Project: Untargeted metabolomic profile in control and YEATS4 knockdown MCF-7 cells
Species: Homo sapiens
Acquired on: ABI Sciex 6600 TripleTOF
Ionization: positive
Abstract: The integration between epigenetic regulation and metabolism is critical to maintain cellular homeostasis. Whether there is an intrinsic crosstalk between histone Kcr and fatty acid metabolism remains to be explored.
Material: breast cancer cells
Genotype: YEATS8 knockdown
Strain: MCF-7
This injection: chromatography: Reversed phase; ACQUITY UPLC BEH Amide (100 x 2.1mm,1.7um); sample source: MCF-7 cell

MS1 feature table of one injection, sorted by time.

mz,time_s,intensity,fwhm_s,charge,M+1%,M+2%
331.089,401,3.9e3,4,-,-,-
328.124,401,3.8e3,3,-,-,-
397.180,401,3.7e3,31,1,23,-
693.335,401,2.0e3,3,-,-,-
474.275,402,9.5e3,3,1,26,-
458.291,402,8.1e3,5,1,22,-
387.168,402,4.5e3,5,-,-,-
1053.480,402,4.5e3,3,1,49,-
671.352,402,3.8e3,4,1,44,-
472.182,402,3.7e3,4,-,-,-
374.229,402,3.3e3,2,1,21,-
447.237,402,2.9e3,3,-,-,-
341.195,402,2.3e3,25,-,-,-
578.326,402,2.2e3,4,-,-,-
1031.499,402,1.5e4,4,1,46,16
132.069,402,6.1e3,4,-,-,-
396.156,402,5.1e3,4,-,-,-
740.388,402,2.3e3,4,1,46,-
969.927,402,1.8e3,4,-,-,-
430.246,403,1.5e4,5,1,23,-
345.118,403,1.4e4,4,-,-,-
344.078,403,1.4e4,3,-,-,-
112.053,403,5.1e3,4,-,-,-
315.091,403,5.0e3,2,-,-,-
338.078,403,4.3e3,4,-,-,-
304.071,403,3.3e3,6,-,-,-
362.097,403,3.2e3,4,-,-,-
322.083,403,3.1e3,22,-,-,-
292.114,403,2.9e3,6,-,-,-
272.098,403,2.8e3,11,-,-,-
495.123,403,2.5e3,3,-,-,-
442.168,403,2.4e3,3,-,-,-
550.149,403,2.2e3,6,-,-,-
439.237,403,1.8e3,5,-,-,-
727.696,403,1.6e3,4,-,-,-
521.119,404,7.8e3,4,1,31,-
262.059,404,5.2e3,4,-,-,-
289.059,404,4.8e3,35,-,-,-
410.007,404,4.1e3,4,-,-,-
468.113,404,3.0e3,4,1,27,-
492.212,404,3.0e3,4,-,-,-
587.144,404,2.3e3,4,-,-,-
136.925,404,2.2e3,3,-,-,-
504.043,404,2.1e3,2,-,-,-
857.486,404,1.8e3,3,-,-,-
172.972,404,1.8e3,3,-,-,-
336.100,404,1.6e3,5,-,-,-
370.067,405,1.2e4,4,-,-,-
282.129,405,7.2e3,4,1,17,-
470.161,405,6.8e3,19,1,21,-
452.060,405,5.7e3,3,-,-,-
556.295,405,4.6e3,4,2,58,-
113.003,405,3.8e3,7,-,-,-
428.065,405,3.5e3,3,-,-,-
652.079,405,3.0e3,3,-,-,-
488.253,405,3.0e3,3,-,-,-
386.037,405,2.2e3,12,-,-,-
418.220,405,2.1e3,3,-,-,-
237.204,405,1.8e3,28,-,-,-
347.582,405,1.7e3,5,-,-,-
425.219,405,1.7e3,6,-,-,-
536.185,405,1.6e3,20,-,-,-
695.158,405,7.3e3,3,1,28,13
137.069,405,4.9e3,13,-,-,-
977.173,405,3.8e3,6,-,-,-
235.099,405,3.2e3,5,-,-,-
458.241,405,3.2e3,2,-,-,-
351.087,405,3.1e3,6,-,-,-
83.012,405,3.0e3,8,-,-,-
192.039,405,2.2e3,5,-,-,-
441.189,405,1.8e3,24,-,-,-
993.144,405,1.7e3,5,1,40,-
153.072,405,1.6e3,5,-,-,-
433.219,406,6.7e3,3,-,-,-
915.210,406,4.0e3,4,1,36,18
694.158,406,3.6e3,7,-,-,-
798.182,406,3.4e3,3,-,-,-
364.203,406,2.9e3,4,-,-,-
684.232,406,2.0e3,7,-,-,-
629.162,406,1.8e3,3,-,-,-
811.202,407,1.5e4,4,1,30,-
325.056,407,1.4e4,4,-,-,-
109.031,407,7.6e3,4,-,-,-
1034.117,407,5.9e3,4,1,43,-
831.032,407,5.5e3,4,1,33,13
97.031,407,5.1e3,4,-,-,-
572.089,407,5.0e3,3,-,-,-
610.273,407,4.4e3,4,1,29,-
371.158,407,3.1e3,3,-,-,-
292.993,407,3.0e3,6,-,-,-
274.982,407,2.9e3,4,-,-,-
1156.125,407,2.7e3,4,1,50,-
930.646,407,1.5e3,3,-,-,-
920.181,407,1.5e3,3,-,-,-
1029.162,407,4.6e3,3,1,42,-
1050.079,407,2.5e3,5,1,61,26
421.079,407,1.9e3,5,-,-,-
127.042,408,8.1e3,4,-,-,-
347.020,408,3.6e3,9,-,-,-
741.156,408,3.6e3,4,1,42,-
98.062,409,9.0e3,4,-,-,-
427.007,409,6.4e3,3,-,-,-
108.047,409,6.2e3,4,-,-,-
752.107,409,3.4e3,5,1,29,-
780.141,409,3.1e3,4,-,-,-
537.185,409,1.5e3,14,-,-,-
119.039,409,3.0e3,13,-,-,-
339.155,409,2.7e3,4,-,-,-
380.717,409,2.3e3,6,2,62,-
150.060,409,2.3e3,5,-,-,-
845.801,409,1.9e3,4,-,-,-
818.083,409,1.8e3,4,-,-,-
527.301,409,1.5e3,4,-,-,-
1068.167,410,7.4e3,3,1,30,-
80.975,410,7.3e3,7,-,-,-
471.249,410,3.1e3,3,-,-,-
351.093,410,2.6e3,8,-,-,-
655.100,410,2.6e3,3,-,-,-
371.070,410,1.7e3,7,-,-,-
979.187,410,1.6e3,4,-,-,-
836.166,410,5.7e3,3,-,-,-
662.104,410,3.8e3,5,-,-,-
317.205,410,3.3e3,7,-,-,-
720.334,410,2.8e3,3,-,-,-
645.327,410,2.2e3,3,2,71,-
747.365,410,2.1e3,3,-,-,-
986.672,410,1.8e3,3,-,-,-
380.133,410,1.5e3,5,-,-,-
580.040,411,9.3e3,6,1,20,-
195.010,411,6.3e3,9,-,-,-
683.118,411,6.3e3,5,2,64,-
675.133,411,5.9e3,5,2,63,-
858.144,411,5.2e3,5,-,-,-
724.112,411,4.1e3,5,1,46,-
619.286,411,3.7e3,3,1,56,-
444.110,411,3.6e3,4,-,-,-
768.409,411,3.6e3,5,1,44,-
668.146,411,3.5e3,4,-,-,-
752.059,411,3.5e3,4,-,-,-
80.051,411,3.3e3,5,-,-,-
1013.224,411,3.0e3,3,-,-,-
523.571,411,2.8e3,3,-,-,-
1006.704,411,2.8e3,4,2,126,-
769.631,411,2.8e3,3,2,131,-
1033.206,411,2.7e3,5,1,40,-
663.099,411,2.7e3,3,-,-,-
250.101,411,2.6e3,6,-,-,-
822.451,411,2.5e3,5,-,-,-
544.254,411,2.4e3,5,-,-,-
690.141,411,2.1e3,7,-,-,-
844.150,411,2.0e3,5,-,-,-
210.976,411,1.8e3,9,-,-,-
622.091,411,1.8e3,5,-,-,-
531.159,411,1.7e3,11,-,-,-
416.241,412,1.4e4,6,1,26,-
564.072,412,8.0e3,5,-,-,-
769.127,412,6.1e3,5,1,59,-
734.335,412,5.1e3,3,1,47,-
702.098,412,4.5e3,5,-,-,-
859.005,412,3.9e3,3,2,124,-
133.066,412,3.9e3,7,-,-,-
1014.691,412,3.7e3,5,2,98,-
384.563,412,2.3e3,7,-,-,-
452.061,412,2.2e3,11,-,-,-
948.770,412,2.1e3,3,-,-,-
561.324,412,1.9e3,10,-,-,-
529.082,412,1.9e3,5,-,-,-
265.119,412,1.7e3,4,-,-,-
562.027,412,1.6e3,5,-,-,-
768.123,412,6.9e3,7,-,-,-
801.477,412,5.6e3,4,1,46,-
568.208,412,4.7e3,4,-,-,-
357.068,412,4.3e3,3,-,-,-
461.210,412,4.0e3,2,-,-,-
529.236,412,3.2e3,2,1,35,-
492.210,412,3.0e3,4,-,-,-
497.168,412,2.4e3,3,-,-,-
265.122,412,2.3e3,25,-,-,-
772.131,412,2.3e3,5,-,-,-
874.117,412,2.2e3,6,-,-,-
431.246,412,2.1e3,3,-,-,-
280.110,412,2.1e3,12,-,-,-
595.314,412,1.9e3,3,-,-,-
758.251,412,1.6e3,7,-,-,-
408.122,412,1.6e3,4,-,-,-
362.170,412,1.6e3,3,-,-,-
586.353,413,2.2e3,5,-,-,-
682.154,413,1.8e3,5,-,-,-
273.128,413,1.5e3,8,-,-,-
83.062,414,4.2e3,7,-,-,-
358.135,414,3.9e3,5,-,-,-
456.229,414,3.0e3,4,-,-,-
218.157,414,2.6e3,5,-,-,-
756.420,414,2.6e3,4,2,79,-
404.229,414,2.5e3,5,-,-,-
468.113,414,2.4e3,7,-,-,-
185.083,414,3.3e3,16,-,-,-
448.231,414,3.0e3,4,-,-,-
460.258,415,1.3e4,3,1,32,-
874.490,415,6.1e3,3,1,44,16
437.746,415,5.0e3,3,2,65,-
307.092,415,2.7e3,8,-,-,-
472.257,415,2.1e3,3,-,-,-
152.075,415,2.0e3,23,-,-,-
124.091,416,1.2e4,39,-,-,-
497.078,416,4.9e3,4,-,-,-
1010.178,416,2.8e3,3,-,-,-
268.113,416,2.7e3,14,-,-,-
778.409,416,1.6e3,2,2,92,-
989.198,416,1.5e3,5,-,-,-
649.105,416,1.0e4,4,1,23,-
671.088,416,3.8e3,3,1,26,-
407.790,416,3.4e3,3,-,-,-
363.005,416,2.8e3,4,-,-,-
821.807,416,1.9e3,3,-,-,-
390.211,416,1.6e3,3,-,-,-
458.098,416,1.5e3,7,-,-,-
347.038,417,1.5e4,7,-,-,-
97.031,417,9.0e3,6,-,-,-
559.128,417,6.9e3,4,1,19,-
315.070,417,4.7e3,4,-,-,-
132.080,417,4.7e3,4,-,-,-
114.069,417,3.8e3,4,-,-,-
227.074,417,2.9e3,7,-,-,-
216.021,417,2.7e3,3,-,-,-
519.148,417,1.8e3,3,-,-,-
194.039,417,1.8e3,4,-,-,-
821.140,417,1.8e3,3,-,-,-
558.082,417,1.6e3,3,-,-,-
303.189,417,1.5e3,5,-,-,-
511.116,418,1.1e4,4,1,18,-
378.087,418,9.8e3,3,1,14,13
264.047,418,8.6e3,4,-,-,-
245.069,418,8.2e3,4,-,-,-
274.103,418,7.5e3,3,-,-,-
360.075,418,7.3e3,3,1,18,-
637.162,418,3.6e3,4,-,-,-
813.183,418,3.3e3,3,-,-,-
983.024,418,3.1e3,4,2,114,-
593.112,418,2.1e3,3,-,-,-
579.330,418,2.0e3,4,-,-,-
502.271,418,2.0e3,4,-,-,-
571.160,418,1.6e3,7,-,-,-
420.179,419,1.5e4,4,1,20,-
343.067,419,1.4e4,3,1,14,-
567.085,419,1.3e4,4,-,-,-
729.075,419,9.4e3,4,1,24,-
287.098,419,9.0e3,3,-,-,-
631.195,419,8.9e3,3,-,-,-
158.049,419,6.1e3,3,-,-,-
292.113,419,5.8e3,4,-,-,-
535.244,419,4.2e3,3,-,-,-
1055.212,419,2.2e3,3,-,-,-
857.973,419,1.9e3,4,-,-,-
857.723,419,1.7e3,3,2,85,-
292.994,419,1.7e3,3,-,-,-
589.067,419,1.3e4,4,-,-,-
546.225,419,4.5e3,4,1,27,-
605.037,419,3.6e3,4,-,-,-
809.047,419,3.4e3,3,-,-,-
244.145,419,3.2e3,6,2,24,-
481.768,419,3.0e3,4,-,-,-
913.120,419,2.6e3,4,-,-,-
559.248,419,2.3e3,3,-,-,-
855.454,419,1.8e3,7,1,59,-
1052.587,419,1.6e3,3,-,-,-
746.101,419,1.6e3,3,-,-,-
700.128,419,1.6e3,3,-,-,-
891.141,419,1.5e3,4,-,-,-
345.085,420,1.3e4,8,-,-,-
303.597,420,5.0e3,4,-,-,-
961.526,420,3.6e3,4,1,43,-
631.816,420,1.6e3,4,2,78,-
479.266,421,1.2e4,5,1,25,-
515.220,421,5.5e3,3,-,-,-
144.069,421,3.4e3,6,-,-,-
507.299,421,2.3e3,4,2,66,-
363.096,421,2.3e3,8,-,-,-
590.144,421,1.2e4,6,1,23,12
186.082,421,7.0e3,6,1,10,-
331.061,421,5.4e3,4,-,-,-
342.179,421,5.0e3,4,-,-,-
606.117,421,2.5e3,9,-,-,-
508.191,422,1.1e4,7,1,24,9
339.111,422,5.4e3,5,-,-,-
238.046,422,4.1e3,5,-,-,-
346.058,422,3.7e3,15,-,-,-
661.863,422,3.4e3,3,-,-,-
532.305,422,3.0e3,7,1,25,-
881.816,422,2.7e3,3,3,136,-
661.612,422,2.3e3,3,2,102,-
416.232,423,6.8e3,4,1,21,-
313.075,423,5.7e3,3,-,-,-
564.324,423,4.8e3,4,2,64,-
291.093,423,4.8e3,3,-,-,-
275.182,423,4.4e3,5,-,-,-
589.307,423,3.7e3,3,-,-,-
361.092,423,3.2e3,9,-,-,-
562.222,423,1.9e3,3,-,-,-
137.050,423,1.8e3,9,-,-,-
83.062,424,4.3e3,13,-,-,-
647.388,424,3.2e3,5,1,43,-
1127.643,424,2.9e3,4,-,-,-
517.270,424,2.4e3,8,1,37,-
290.157,424,1.5e3,3,-,-,-
575.314,424,1.5e3,4,-,-,-
343.247,425,1.0e4,10,1,22,-
818.418,425,6.3e3,5,2,83,-
757.122,425,4.1e3,3,-,-,-
93.047,425,2.9e3,11,-,-,-
264.111,425,2.1e3,8,-,-,-
280.105,425,1.8e3,15,-,-,-
330.086,425,1.2e4,10,1,14,-
175.124,425,6.3e3,11,-,-,-
400.245,425,3.4e3,7,-,-,-
1006.177,425,2.9e3,3,-,-,-
366.111,425,2.8e3,4,-,-,-
1187.111,425,2.8e3,3,2,134,-
401.229,425,2.6e3,6,-,-,-
387.214,425,2.2e3,8,-,-,-
1198.107,425,2.2e3,3,2,144,-
928.570,425,1.9e3,13,2,113,-
545.325,425,1.8e3,6,-,-,-
347.181,425,1.7e3,4,-,-,-
599.814,425,1.6e3,8,-,-,-
168.071,426,2.6e3,13,-,-,-
374.228,426,2.2e3,7,-,-,-
140.006,426,2.2e3,47,-,-,-
328.069,426,1.9e3,4,-,-,-
1005.510,426,1.7e3,3,-,-,-
359.207,426,1.6e3,12,-,-,-
302.076,427,1.0e4,6,1,10,-
134.031,427,7.6e3,14,-,-,-
324.058,427,6.3e3,5,-,-,-
793.468,427,5.3e3,4,3,136,-
1189.703,427,5.1e3,4,2,149,-
611.807,427,3.3e3,3,-,-,-
285.066,427,2.9e3,6,-,-,-
378.071,427,2.8e3,4,-,-,-
800.796,427,2.7e3,4,3,139,-
315.184,427,1.9e3,8,2,34,-
160.048,427,1.5e3,26,-,-,-
651.396,428,4.6e3,4,2,68,-
111.077,428,3.8e3,13,-,-,-
604.330,428,3.7e3,5,1,31,-
95.062,428,1.8e3,21,-,-,-
266.052,428,1.6e3,7,-,-,-
761.929,429,2.7e3,3,-,-,-
358.136,429,2.6e3,8,-,-,-
527.179,429,8.3e3,7,1,24,-
272.182,429,5.9e3,6,1,15,-
246.191,429,4.8e3,7,-,-,-
522.222,429,4.2e3,8,1,21,-
443.310,429,4.0e3,4,2,50,-
349.195,429,3.1e3,5,1,29,20
609.274,429,2.3e3,3,-,-,-
458.315,429,1.6e3,3,-,-,-
373.222,429,1.6e3,9,-,-,-
822.395,430,4.0e3,3,-,-,-
448.232,430,2.9e3,3,-,-,-
319.173,430,2.6e3,4,-,-,-
576.249,430,2.4e3,3,-,-,-
208.624,430,1.5e3,6,-,-,-
280.654,431,6.1e3,6,2,32,-
1134.207,431,5.7e3,6,1,30,-
554.267,431,4.3e3,4,-,-,-
661.353,431,4.1e3,7,1,30,-
1137.489,431,2.6e3,7,-,-,-
1137.629,431,2.3e3,6,-,-,-
290.156,431,2.2e3,6,-,-,-
800.414,431,2.1e3,3,-,-,-
638.350,431,1.8e3,3,-,-,-
98.986,432,1.3e4,6,-,-,-
331.180,432,8.7e3,5,2,31,-
1131.348,432,8.5e3,5,1,8,29
1131.490,432,8.5e3,5,-,-,-
1131.205,432,8.4e3,5,1,13,-
1134.348,432,7.1e3,6,1,15,-
1134.489,432,6.7e3,6,-,-,-
1133.780,432,6.5e3,6,1,69,-
1133.923,432,6.4e3,5,1,62,-
1131.060,432,6.3e3,5,1,34,-
1131.635,432,6.2e3,5,-,-,-
1133.640,432,6.0e3,6,1,100,-
1134.065,432,5.8e3,6,1,51,-
517.141,432,5.4e3,7,1,17,-
603.240,432,5.3e3,3,-,-,-
990.056,432,4.9e3,5,-,-,-
225.024,432,4.8e3,6,-,-,-
1131.778,432,4.4e3,5,-,-,-
992.182,432,4.4e3,6,2,81,-
1133.496,432,4.4e3,5,-,-,-
989.929,432,3.9e3,5,2,63,-
116.013,432,3.9e3,6,-,-,-
990.179,432,3.9e3,5,-,-,-
992.305,432,3.9e3,5,2,76,-
543.070,432,3.7e3,4,-,-,-
185.048,432,3.6e3,5,-,-,-
1131.915,432,3.3e3,6,-,-,-
1130.916,432,3.2e3,5,1,89,-
